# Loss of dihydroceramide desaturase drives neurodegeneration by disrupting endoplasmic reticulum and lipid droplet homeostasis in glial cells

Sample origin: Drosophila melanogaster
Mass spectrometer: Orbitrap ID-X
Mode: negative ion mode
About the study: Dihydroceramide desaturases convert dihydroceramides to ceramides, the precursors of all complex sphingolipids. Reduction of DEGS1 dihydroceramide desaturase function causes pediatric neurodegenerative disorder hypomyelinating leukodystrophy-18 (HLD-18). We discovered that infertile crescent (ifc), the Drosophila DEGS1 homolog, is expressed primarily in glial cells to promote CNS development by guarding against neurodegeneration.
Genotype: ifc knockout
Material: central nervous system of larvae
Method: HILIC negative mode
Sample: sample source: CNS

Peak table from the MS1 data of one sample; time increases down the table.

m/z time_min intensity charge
218.921 11.97 1.3e4 -
168.961 11.97 7.2e3 -
446.846 11.97 4.3e3 -
258.908 11.97 2.3e3 -
151.051 11.97 2.0e3 -
140.965 11.97 2.0e3 -
280.895 11.97 2.0e3 -
204.971 12.00 1.1e4 -
164.978 12.00 8.9e3 -
484.850 12.00 7.1e3 -
93.019 12.00 5.7e3 -
665.782 12.00 5.6e3 -
95.980 12.00 5.1e3 -
130.051 12.00 4.8e3 -
116.927 12.00 4.8e3 -
320.886 12.00 4.8e3 -
107.025 12.00 4.1e3 -
468.857 12.00 4.0e3 -
294.892 12.00 3.7e3 -
133.041 12.00 3.5e3 -
136.040 12.00 3.4e3 -
74.991 12.00 3.3e3 -
685.774 12.00 3.3e3 -
470.841 12.00 3.3e3 -
441.862 12.00 3.3e3 -
559.810 12.00 3.0e3 -
112.040 12.00 2.9e3 -
416.841 12.00 2.7e3 -
350.869 12.00 2.5e3 -
180.958 12.00 2.5e3 -
124.983 12.00 1.9e3 -
334.887 12.03 1.7e4 -
162.956 12.03 1.5e4 -
718.764 12.03 1.0e4 -
163.994 12.03 1.0e4 -
359.891 12.03 7.4e3 -
536.816 12.03 7.2e3 -
340.882 12.03 5.7e3 -
401.370 12.03 5.4e3 -
124.040 12.03 4.2e3 -
654.791 12.03 3.6e3 -
230.947 12.03 3.4e3 -
479.834 12.03 3.4e3 -
453.849 12.03 3.4e3 -
347.876 12.03 2.2e3 -
546.828 12.06 2.3e4 -
190.955 12.06 1.8e4 -
324.885 12.06 1.2e4 -
173.495 12.06 1.0e4 -
227.948 12.06 1.0e4 -
298.906 12.06 9.0e3 -
373.868 12.06 7.8e3 -
343.897 12.06 7.0e3 -
426.851 12.06 6.4e3 -
269.959 12.06 6.3e3 -
348.388 12.06 5.9e3 2
652.792 12.06 5.6e3 -
559.816 12.06 5.5e3 -
147.961 12.06 5.2e3 -
579.813 12.06 5.2e3 -
81.991 12.06 5.1e3 -
250.940 12.06 4.9e3 -
440.847 12.06 4.2e3 -
128.980 12.06 4.2e3 -
168.973 12.06 4.0e3 -
642.781 12.06 3.8e3 -
376.907 12.06 3.6e3 -
558.797 12.06 3.1e3 -
171.958 12.06 3.0e3 -
367.873 12.06 2.7e3 -
68.089 12.06 2.6e3 -
140.976 12.06 2.6e3 -
131.035 12.06 2.5e3 -
585.798 12.06 2.5e3 -
145.983 12.06 2.3e3 -
73.029 12.06 2.0e3 -
291.895 12.06 1.8e3 -
82.974 12.06 1.8e3 -
449.862 12.06 1.7e3 -
140.978 12.09 2.2e4 -
400.859 12.09 2.1e4 -
277.925 12.09 1.7e4 -
182.930 12.09 1.7e4 -
84.991 12.09 1.6e4 -
293.920 12.09 1.6e4 -
256.927 12.09 1.4e4 -
314.900 12.09 1.3e4 -
173.494 12.09 1.3e4 -
824.729 12.09 1.3e4 -
296.919 12.09 1.2e4 -
160.948 12.09 1.2e4 -
484.852 12.09 1.2e4 -
253.927 12.09 1.2e4 -
400.856 12.09 1.1e4 -
184.965 12.09 9.6e3 -
237.932 12.09 8.9e3 -
96.987 12.09 8.0e3 -
203.987 12.09 7.3e3 -
470.844 12.09 7.0e3 -
368.384 12.09 6.6e3 2
100.982 12.09 6.1e3 -
393.865 12.09 6.1e3 -
270.943 12.09 5.9e3 -
138.940 12.09 5.9e3 -
399.885 12.09 5.7e3 -
356.904 12.09 5.5e3 -
95.980 12.09 5.4e3 -
310.935 12.09 5.3e3 -
107.934 12.09 4.8e3 -
150.960 12.09 4.3e3 -
309.951 12.09 4.2e3 -
930.694 12.09 4.0e3 -
302.903 12.09 3.7e3 -
590.817 12.09 3.6e3 -
521.825 12.09 2.7e3 -
108.045 12.09 2.3e3 -
150.989 12.09 2.2e3 -
73.726 12.09 2.1e3 -
180.961 12.09 2.1e3 -
143.071 12.09 2.0e3 -
115.076 12.09 1.8e3 -
71.014 12.09 1.8e3 -
408.856 12.12 1.3e4 -
134.047 12.12 1.2e4 -
364.878 12.12 1.1e4 -
178.933 12.12 9.2e3 -
362.891 12.12 7.9e3 -
430.850 12.12 7.6e3 -
148.040 12.12 7.4e3 -
146.980 12.12 6.0e3 -
95.025 12.12 5.8e3 -
202.949 12.12 5.5e3 -
76.970 12.12 5.4e3 -
114.019 12.12 5.2e3 -
402.884 12.12 5.1e3 -
211.953 12.12 4.8e3 -
99.006 12.12 4.2e3 -
74.991 12.12 4.1e3 -
125.981 12.12 4.0e3 -
272.917 12.12 3.2e3 -
131.968 12.12 3.1e3 -
162.954 12.12 3.0e3 -
72.969 12.12 2.8e3 -
143.107 12.12 2.4e3 -
416.900 12.12 2.1e3 -
150.056 12.12 2.1e3 -
180.926 12.12 2.1e3 -
83.724 12.12 1.9e3 -
113.024 12.12 1.8e3 -
118.030 12.12 1.7e3 -
456.835 12.15 1.3e4 -
236.931 12.15 1.2e4 -
355.873 12.15 1.2e4 -
284.898 12.15 9.1e3 -
375.869 12.15 8.3e3 -
116.958 12.15 7.3e3 -
125.900 12.15 6.6e3 -
280.921 12.15 6.3e3 -
562.800 12.15 5.4e3 -
628.773 12.15 5.0e3 -
500.825 12.15 3.3e3 -
107.050 12.15 3.1e3 -
146.025 12.15 2.6e3 -
246.930 12.15 2.4e3 -
178.934 12.18 1.9e4 -
196.936 12.18 1.5e4 -
204.910 12.18 1.1e4 -
182.928 12.18 1.0e4 -
522.808 12.18 7.5e3 -
260.880 12.18 5.6e3 -
206.911 12.18 5.6e3 -
628.769 12.18 5.5e3 -
288.896 12.18 5.0e3 -
246.904 12.18 4.4e3 -
840.698 12.18 3.0e3 -
86.025 12.18 2.9e3 -
94.030 12.18 2.8e3 -
278.900 12.18 2.4e3 -
122.025 12.18 2.2e3 -
140.939 12.18 1.9e3 -
125.024 12.18 1.9e3 -
472.808 12.18 1.7e3 -
326.851 12.21 4.7e3 -
132.020 12.21 4.3e3 -
184.929 12.21 4.2e3 -
159.031 12.21 4.0e3 -
366.844 12.21 3.9e3 -
127.051 12.21 3.6e3 -
166.936 12.21 2.8e3 -
124.040 12.21 2.7e3 -
87.045 12.21 2.4e3 -
538.781 12.21 2.4e3 -
620.785 12.21 2.3e3 -
134.061 12.21 1.9e3 -
129.038 12.21 1.8e3 -
125.900 12.24 5.8e3 -
274.887 12.24 4.7e3 -
162.947 12.24 4.5e3 -
110.025 12.24 3.0e3 -
72.970 12.27 8.9e3 -
157.052 12.27 7.6e3 -
220.887 12.27 6.3e3 -
432.817 12.27 4.5e3 -
94.993 12.27 3.3e3 -
198.905 12.27 2.0e3 -
383.855 12.27 1.9e3 -
83.025 12.30 2.2e4 -
116.934 12.30 3.4e3 -
380.851 12.30 2.8e3 -
212.913 12.33 1.2e4 -
142.051 12.33 4.5e3 -
120.057 12.33 3.9e3 -
162.031 12.33 3.7e3 -
100.040 12.33 3.2e3 -
105.046 12.33 2.7e3 -
146.036 12.33 1.9e3 -
446.824 12.33 1.9e3 -
111.020 12.37 5.2e3 -
136.051 12.37 4.1e3 -
118.041 12.37 3.5e3 -
117.019 12.37 3.3e3 -
142.041 12.37 2.6e3 -
194.906 12.37 2.0e3 -
234.895 12.37 2.0e3 -
212.834 12.37 1.8e3 -
158.047 12.37 1.8e3 -
125.024 12.37 1.7e3 -
138.031 12.40 6.3e3 -
133.041 12.40 4.7e3 -
157.123 12.40 4.0e3 -
129.019 12.40 4.0e3 -
130.051 12.40 3.9e3 -
144.057 12.40 2.9e3 -
176.961 12.40 2.9e3 -
98.967 12.40 2.8e3 -
94.030 12.40 2.6e3 -
139.051 12.40 2.6e3 -
87.045 12.40 2.6e3 -
340.859 12.40 2.4e3 -
154.026 12.40 2.1e3 -
176.046 12.40 1.8e3 -
161.047 12.40 1.7e3 -
119.025 12.43 1.7e4 -
68.014 12.43 1.6e4 -
157.052 12.43 1.3e4 -
112.052 12.43 6.9e3 -
102.056 12.43 6.3e3 -
114.936 12.43 6.1e3 -
116.025 12.43 5.2e3 -
107.934 12.43 4.8e3 -
78.959 12.43 4.2e3 -
107.025 12.43 4.2e3 -
88.004 12.43 4.2e3 -
124.040 12.43 4.0e3 -
112.004 12.43 3.9e3 -
106.041 12.43 3.7e3 -
137.035 12.43 3.5e3 -
164.071 12.43 3.3e3 -
85.029 12.43 3.1e3 -
86.025 12.43 2.8e3 -
115.051 12.43 2.6e3 -
175.960 12.43 2.6e3 -
107.050 12.43 2.5e3 -
134.036 12.43 2.5e3 -
127.897 12.43 2.2e3 -
173.047 12.43 2.1e3 -
81.046 12.43 2.0e3 -
153.030 12.43 1.9e3 -
110.036 12.43 1.9e3 -
135.020 12.43 1.8e3 -
150.056 12.43 1.7e3 -
108.045 12.43 1.7e3 -
166.054 12.46 1.1e4 -
96.977 12.46 4.0e3 -
155.046 12.46 2.7e3 -
156.057 12.46 1.7e3 -
159.031 12.49 4.8e3 -
74.994 12.49 4.6e3 -
125.036 12.49 3.4e3 -
146.025 12.49 2.4e3 -
127.015 12.49 2.0e3 -
592.831 12.49 1.8e3 -
141.021 12.53 1.1e4 1
99.019 12.53 9.4e3 -
94.980 12.53 7.0e3 -
132.020 12.53 6.2e3 -
94.993 12.53 5.9e3 -
95.980 12.53 4.8e3 -
137.035 12.53 3.6e3 -
171.103 12.53 3.3e3 -
283.259 12.53 3.3e3 -
103.015 12.53 3.2e3 -
122.025 12.53 2.5e3 -
132.056 12.53 2.3e3 -
158.082 12.53 2.3e3 -
155.036 12.53 2.1e3 -
614.814 12.53 2.0e3 -
131.035 12.53 1.9e3 -
165.030 12.53 1.9e3 -
460.831 12.53 1.8e3 -
81.046 12.53 1.8e3 -
162.960 12.56 5.7e3 -
96.009 12.56 3.8e3 -
117.019 12.56 3.1e3 -
334.896 12.56 2.1e3 -
144.066 12.56 1.9e3 -
67.030 12.56 1.7e3 -
96.960 12.59 2.7e3 -
95.025 12.62 8.5e3 -
255.229 12.62 8.4e3 1
93.019 12.62 5.3e3 -
416.867 12.62 5.2e3 -
124.040 12.62 3.6e3 -
158.036 12.62 3.4e3 -
570.848 12.62 3.1e3 -
111.056 12.62 3.0e3 -
283.259 12.62 2.9e3 -
141.030 12.62 2.7e3 -
122.036 12.62 2.7e3 -
214.833 12.62 2.3e3 -
167.036 12.62 2.0e3 -
135.020 12.62 1.8e3 -
89.024 12.65 1.6e4 -
157.052 12.65 1.2e4 -
136.051 12.65 3.9e3 -
120.057 12.65 3.0e3 -
194.868 12.65 1.9e3 -
143.071 12.65 1.8e3 -
116.025 12.69 4.4e3 -
96.960 12.69 3.3e3 -
123.056 12.69 2.3e3 -
88.988 12.69 1.9e3 -
138.935 12.69 1.8e3 -
109.041 12.72 5.0e3 -
148.052 12.72 4.0e3 -
154.026 12.72 2.7e3 -
125.024 12.72 1.9e3 -
91.030 12.75 2.0e4 -
94.993 12.75 6.9e3 -
76.970 12.75 3.8e3 -
94.979 12.75 3.6e3 -
129.019 12.75 3.2e3 -
98.967 12.75 3.0e3 -
162.031 12.75 2.9e3 -
141.030 12.75 2.6e3 -
94.030 12.75 2.5e3 -
157.949 12.75 2.1e3 -
127.897 12.75 1.9e3 -
129.038 12.75 1.8e3 -
102.020 12.78 4.7e3 -
108.020 12.78 3.0e3 -
175.960 12.78 2.7e3 -
188.939 12.78 2.7e3 -
73.029 12.78 1.9e3 -
143.108 12.78 1.9e3 -
113.036 12.81 1.8e4 -
95.980 12.81 5.8e3 -
113.034 12.81 3.4e3 -
154.942 12.81 2.9e3 -
85.029 12.81 2.7e3 -
155.046 12.81 2.6e3 -
132.057 12.81 2.4e3 -
215.937 12.81 2.1e3 -
114.936 12.85 5.9e3 -
138.031 12.85 5.4e3 -
96.009 12.85 4.1e3 -
157.123 12.85 4.0e3 -
171.102 12.85 3.4e3 -
135.945 12.85 3.3e3 -
122.025 12.85 2.9e3 -
88.988 12.85 2.9e3 -
438.849 12.85 2.6e3 -
81.046 12.85 1.8e3 -
74.025 12.88 2.1e4 -
68.014 12.88 1.4e4 -
134.047 12.88 9.9e3 -
159.031 12.88 4.0e3 -
96.960 12.88 3.6e3 -
103.015 12.88 2.7e3 -
154.026 12.88 2.6e3 -
123.056 12.88 2.4e3 -
162.031 12.88 2.3e3 -
146.025 12.88 1.8e3 -
87.009 12.91 1.0e4 -
99.019 12.91 9.3e3 -
416.867 12.91 4.9e3 -
107.025 12.91 4.3e3 -
120.057 12.91 3.4e3 -
592.832 12.91 3.3e3 -
283.259 12.91 3.2e3 -
107.050 12.91 2.6e3 -
212.835 12.91 2.6e3 -
122.036 12.91 2.4e3 -
199.170 12.91 2.1e3 -
170.036 12.91 2.0e3 -
162.960 12.91 1.9e3 -
148.061 12.91 1.7e3 -
108.045 12.91 1.7e3 -
89.024 12.94 1.5e4 -
144.057 12.94 2.6e3 -
